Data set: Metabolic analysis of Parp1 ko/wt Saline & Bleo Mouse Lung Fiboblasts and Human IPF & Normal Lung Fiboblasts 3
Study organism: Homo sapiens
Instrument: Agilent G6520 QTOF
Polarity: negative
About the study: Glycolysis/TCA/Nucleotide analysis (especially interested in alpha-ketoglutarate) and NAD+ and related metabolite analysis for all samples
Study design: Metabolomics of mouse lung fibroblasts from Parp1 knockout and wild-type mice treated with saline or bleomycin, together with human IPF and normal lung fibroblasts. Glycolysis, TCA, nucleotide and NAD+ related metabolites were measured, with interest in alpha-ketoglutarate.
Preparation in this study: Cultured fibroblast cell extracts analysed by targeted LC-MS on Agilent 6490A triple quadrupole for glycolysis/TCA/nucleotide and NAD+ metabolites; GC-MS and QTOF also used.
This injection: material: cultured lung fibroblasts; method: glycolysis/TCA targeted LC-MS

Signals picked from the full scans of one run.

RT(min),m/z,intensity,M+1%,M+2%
3.94,249.971,7.7e2,-,-
3.94,286.101,7.1e2,-,-
3.94,313.040,5.3e2,-,-
3.96,201.038,5.4e2,-,-
3.98,429.129,8.4e2,-,-
3.98,242.216,6.8e2,-,-
3.98,151.049,6.0e2,-,-
3.98,316.062,5.0e2,-,-
3.99,435.081,8.5e2,-,-
3.99,211.065,8.5e2,-,-
3.99,208.934,7.4e2,-,-
3.99,191.055,6.5e2,-,-
3.99,249.976,5.8e2,-,-
4.01,417.073,8.7e2,-,-
4.01,387.021,8.0e2,-,-
4.01,345.011,7.3e2,-,-
4.01,469.946,5.5e2,-,-
4.03,174.990,8.3e2,-,-
4.06,197.806,6.1e2,-,-
4.07,225.078,6.5e2,-,-
4.07,158.082,5.0e2,-,-
4.09,347.009,1.1e3,-,-
4.09,223.018,8.1e2,-,-
4.09,245.183,5.5e2,-,-
4.09,756.989,4.9e2,-,-
4.12,151.049,6.8e2,-,-
4.14,381.248,8.3e2,-,-
4.14,329.091,6.2e2,-,-
4.14,149.042,5.5e2,-,-
4.16,968.992,7.2e2,-,-
4.16,840.004,5.0e2,-,-
4.17,177.039,9.8e2,-,-
4.17,345.087,9.4e2,-,-
4.17,199.168,8.1e2,-,-
4.17,311.166,8.0e2,-,-
4.17,495.333,7.5e2,-,-
4.17,280.973,6.1e2,-,-
4.17,449.096,5.6e2,-,-
4.17,210.933,4.9e2,-,-
4.19,509.349,9.4e2,-,-
4.21,177.035,7.2e2,-,-
4.21,429.124,6.8e2,-,-
4.22,113.021,1.0e3,-,-
4.22,417.071,9.1e2,-,-
4.22,223.021,8.5e2,-,-
4.22,242.175,8.3e2,-,-
4.22,271.085,8.0e2,-,-
4.22,709.941,7.6e2,-,-
4.22,969.000,7.6e2,-,-
4.22,115.040,6.1e2,-,-
4.22,692.975,6.1e2,-,-
4.22,707.994,5.2e2,-,-
4.22,201.039,4.9e2,-,-
4.22,1080.012,4.9e2,-,-
4.24,286.272,9.5e2,-,-
4.24,365.268,6.6e2,-,-
4.24,724.485,6.2e2,-,-
4.24,321.233,5.7e2,-,-
4.24,180.999,5.4e2,-,-
4.27,960.972,5.9e2,-,-
4.27,423.094,5.8e2,-,-
4.27,982.410,5.0e2,-,-
4.29,92.928,6.7e2,-,-
4.29,884.012,5.7e2,-,-
4.31,280.976,5.2e2,-,-
4.32,158.126,4.9e2,-,-
4.36,303.228,6.4e2,-,-
4.37,138.018,5.3e2,-,-
4.39,174.990,8.7e2,-,-
4.41,347.012,8.2e2,-,-
4.41,211.065,6.8e2,-,-
4.41,423.090,6.4e2,-,-
4.41,293.178,6.4e2,-,-
4.42,481.963,8.7e2,-,-
4.42,176.986,8.4e2,-,-
4.42,469.943,6.8e2,-,-
4.42,329.094,5.8e2,-,-
4.42,352.219,5.4e2,-,-
4.44,258.921,8.3e2,-,-
4.44,286.103,6.5e2,-,-
4.44,130.089,6.0e2,-,-
4.46,603.957,1.0e3,-,-
4.46,176.990,9.9e2,-,-
4.46,132.899,9.5e2,-,-
4.46,593.976,9.0e2,-,-
4.46,242.173,8.9e2,-,-
4.46,828.987,7.6e2,-,-
4.46,387.014,7.3e2,-,-
4.46,1006.977,6.8e2,-,-
4.46,1036.055,6.8e2,-,-
4.46,1005.007,6.8e2,-,-
4.46,345.006,5.9e2,-,-
4.46,325.022,5.6e2,-,-
4.46,330.920,5.6e2,-,-
4.46,882.017,5.5e2,-,-
4.46,988.994,5.1e2,-,-
4.49,113.023,7.3e2,-,-
4.49,725.510,6.8e2,-,-
4.49,112.985,4.9e2,-,-
4.51,340.997,6.3e2,-,-
